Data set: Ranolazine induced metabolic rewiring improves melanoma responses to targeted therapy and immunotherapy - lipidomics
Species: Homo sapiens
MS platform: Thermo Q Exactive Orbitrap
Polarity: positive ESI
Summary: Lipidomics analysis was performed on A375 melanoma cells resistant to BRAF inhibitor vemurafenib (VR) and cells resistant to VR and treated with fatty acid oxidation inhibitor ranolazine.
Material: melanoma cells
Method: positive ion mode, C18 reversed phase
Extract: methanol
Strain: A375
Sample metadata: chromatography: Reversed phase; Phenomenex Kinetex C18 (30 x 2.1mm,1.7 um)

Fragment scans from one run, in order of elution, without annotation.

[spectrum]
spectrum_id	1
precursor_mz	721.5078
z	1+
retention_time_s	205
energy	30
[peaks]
59.0614 , 100
184.0738 , 29
593.8261 , 12
594.9929 , 11
231.8997 , 11
61.0744 , 10
203.7959 , 10
62.0389 , 10

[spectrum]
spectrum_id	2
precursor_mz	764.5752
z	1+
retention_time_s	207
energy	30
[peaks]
102.1283 , 100
184.0732 , 9
60.0816 , 6
95.9316 , 5

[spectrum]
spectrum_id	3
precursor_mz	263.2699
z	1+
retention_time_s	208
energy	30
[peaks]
132.1386 , 100
146.1541 , 10
86.0972 , 4

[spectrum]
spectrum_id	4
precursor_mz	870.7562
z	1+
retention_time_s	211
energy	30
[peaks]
81.0708 , 100
95.0861 , 99
91.0547 , 69
97.1018 , 69
69.0708 , 68
92.1023 , 65
184.0735 , 62
133.1006 , 60
71.0865 , 58
142.0219 , 56
83.0865 , 51
109.1018 , 46
418.9432 , 45
462.8840 , 43
252.9296 , 43
96.8930 , 43

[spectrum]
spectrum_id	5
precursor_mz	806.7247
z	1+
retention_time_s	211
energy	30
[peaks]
184.0735 , 100
431.0716 , 61
95.0862 , 59
527.0356 , 49
69.0710 , 49
57.8902 , 42
81.1142 , 39

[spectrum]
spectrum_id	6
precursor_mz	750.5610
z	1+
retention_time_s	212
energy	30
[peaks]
88.1128 , 100
92.1031 , 12
639.0458 , 3
250.9925 , 3
739.7938 , 3
183.8189 , 3
143.8835 , 3
99.9089 , 3

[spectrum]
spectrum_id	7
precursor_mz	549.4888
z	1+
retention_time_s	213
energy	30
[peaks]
83.0862 , 100
95.0860 , 92
71.0863 , 89
81.0705 , 88
549.4850 , 85
57.0708 , 71
69.0707 , 67
59.0613 , 60
109.1017 , 55
97.1017 , 50
121.1017 , 44
67.0550 , 43
55.0552 , 42
135.1173 , 39
88.1130 , 38
299.8213 , 37
151.8591 , 34
356.8834 , 32
498.3802 , 31
154.0535 , 29

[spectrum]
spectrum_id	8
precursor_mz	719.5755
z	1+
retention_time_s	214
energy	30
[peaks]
351.2292 , 100
719.5698 , 92
92.1034 , 78
371.3580 , 39
184.0737 , 38
109.1016 , 28
223.2164 , 22
70.0992 , 21

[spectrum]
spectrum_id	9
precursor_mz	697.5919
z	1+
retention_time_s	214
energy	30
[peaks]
697.5826 , 100
95.0859 , 91
184.1213 , 64
471.5205 , 60
584.8476 , 60
81.0705 , 56

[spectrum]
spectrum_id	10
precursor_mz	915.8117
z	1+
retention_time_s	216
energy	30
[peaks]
263.1624 , 100
299.8150 , 93
287.8998 , 91
184.0742 , 86
166.9173 , 82
182.2174 , 77
75.0298 , 72
269.1017 , 71

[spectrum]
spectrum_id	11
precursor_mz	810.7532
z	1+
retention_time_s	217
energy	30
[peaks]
92.1040 , 100
184.0739 , 72
537.4889 , 68
551.5020 , 45
71.0864 , 41
95.0865 , 39
563.9424 , 37
92.0988 , 34
396.2884 , 32
57.0709 , 32

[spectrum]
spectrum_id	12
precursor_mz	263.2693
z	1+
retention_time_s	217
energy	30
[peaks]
132.1385 , 100
146.1541 , 10
86.0971 , 5
92.1028 , 4

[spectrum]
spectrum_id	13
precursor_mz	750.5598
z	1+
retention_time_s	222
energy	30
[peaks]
88.1128 , 100
92.1053 , 10
403.2003 , 5
244.0531 , 5
87.9732 , 4
63.0794 , 4
61.0215 , 3

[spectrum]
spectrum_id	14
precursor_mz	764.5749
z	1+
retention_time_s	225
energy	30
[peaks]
102.1283 , 100
92.1016 , 8
203.7997 , 4
650.6787 , 4
159.8569 , 4
132.1565 , 4
102.8802 , 4
60.0816 , 4
158.9658 , 4
148.9849 , 4

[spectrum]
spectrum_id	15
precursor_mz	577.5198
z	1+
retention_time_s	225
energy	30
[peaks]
81.0706 , 100
83.0861 , 99
71.0864 , 79
57.0707 , 67
577.5184 , 67
69.0708 , 65
109.1017 , 57
95.0864 , 52
85.1015 , 37
107.0863 , 37
147.8429 , 35
150.0737 , 35
67.0552 , 33

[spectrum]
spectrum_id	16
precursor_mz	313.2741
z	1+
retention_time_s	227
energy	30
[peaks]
185.0968 , 100
313.2731 , 88
91.0549 , 88
149.0238 , 69
57.0709 , 64
92.1029 , 61
69.0707 , 57
71.0865 , 54
123.0814 , 54
98.0399 , 51
109.1017 , 49
83.0861 , 48
145.8257 , 47
123.9579 , 47
271.0637 , 45
219.2282 , 44
123.1171 , 44
135.8940 , 42
85.1021 , 42
57.8905 , 34

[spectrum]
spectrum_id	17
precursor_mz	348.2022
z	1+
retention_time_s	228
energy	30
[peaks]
169.0865 , 100
315.0191 , 34
92.1035 , 33
129.9838 , 32
276.9265 , 31
97.0648 , 31
244.0213 , 29
344.0031 , 29
173.1446 , 28
107.9073 , 27
68.8794 , 25
63.9653 , 25

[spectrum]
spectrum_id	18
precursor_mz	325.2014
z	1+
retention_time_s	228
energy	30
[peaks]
123.0808 , 100
137.0966 , 72
81.0705 , 67
52.9161 , 56

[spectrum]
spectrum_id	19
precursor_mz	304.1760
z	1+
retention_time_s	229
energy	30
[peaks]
92.1042 , 100
298.0019 , 81
68.9809 , 69
81.0706 , 55

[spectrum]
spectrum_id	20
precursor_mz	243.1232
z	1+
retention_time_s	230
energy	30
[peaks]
97.0654 , 100
92.1029 , 33
165.0921 , 32
219.2538 , 29
224.9508 , 26
111.0436 , 25

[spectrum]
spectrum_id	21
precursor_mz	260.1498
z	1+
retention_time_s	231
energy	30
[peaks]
76.5055 , 100
92.7222 , 87
94.0390 , 82
76.2438 , 81
81.2267 , 74

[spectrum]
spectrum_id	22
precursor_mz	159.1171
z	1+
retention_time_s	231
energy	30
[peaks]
159.1170 , 100
98.9849 , 29
99.0446 , 14
144.0941 , 13
118.1234 , 12
92.1029 , 12
131.0860 , 10
99.0809 , 9
74.0611 , 8

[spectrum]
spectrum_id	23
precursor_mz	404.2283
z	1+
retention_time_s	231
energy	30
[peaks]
88.1130 , 100
283.0268 , 74
338.7049 , 58
219.0376 , 50
73.8776 , 42

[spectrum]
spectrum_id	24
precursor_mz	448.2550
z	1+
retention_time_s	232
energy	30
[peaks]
88.1126 , 100
238.3701 , 42
115.0756 , 37
438.7971 , 36
50.5916 , 25

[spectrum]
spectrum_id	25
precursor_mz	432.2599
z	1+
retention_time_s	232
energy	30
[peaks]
88.1128 , 100
72.9263 , 29
139.9039 , 24
55.9835 , 24
105.1066 , 24

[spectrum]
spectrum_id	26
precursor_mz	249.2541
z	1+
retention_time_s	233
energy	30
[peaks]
132.1386 , 100
118.1231 , 39
86.0972 , 5

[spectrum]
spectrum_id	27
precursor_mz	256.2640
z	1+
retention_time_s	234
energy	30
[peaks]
256.2634 , 100
214.7998 , 16
92.1046 , 14
202.9275 , 13
190.9806 , 13
215.0732 , 12

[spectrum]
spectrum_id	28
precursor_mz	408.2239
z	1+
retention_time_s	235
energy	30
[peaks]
92.1014 , 100
182.2000 , 30
233.8510 , 28
332.1966 , 26
351.6808 , 25
58.0116 , 24
71.0502 , 22

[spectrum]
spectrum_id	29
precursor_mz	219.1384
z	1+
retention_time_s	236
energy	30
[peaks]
219.1380 , 100
177.0918 , 54
98.9758 , 49
79.0941 , 47
177.1266 , 44
95.9805 , 43

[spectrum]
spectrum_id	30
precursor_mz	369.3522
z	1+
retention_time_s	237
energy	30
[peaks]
92.1048 , 100
369.3489 , 96
317.3389 , 64
161.1324 , 58
135.1164 , 56
69.0919 , 46
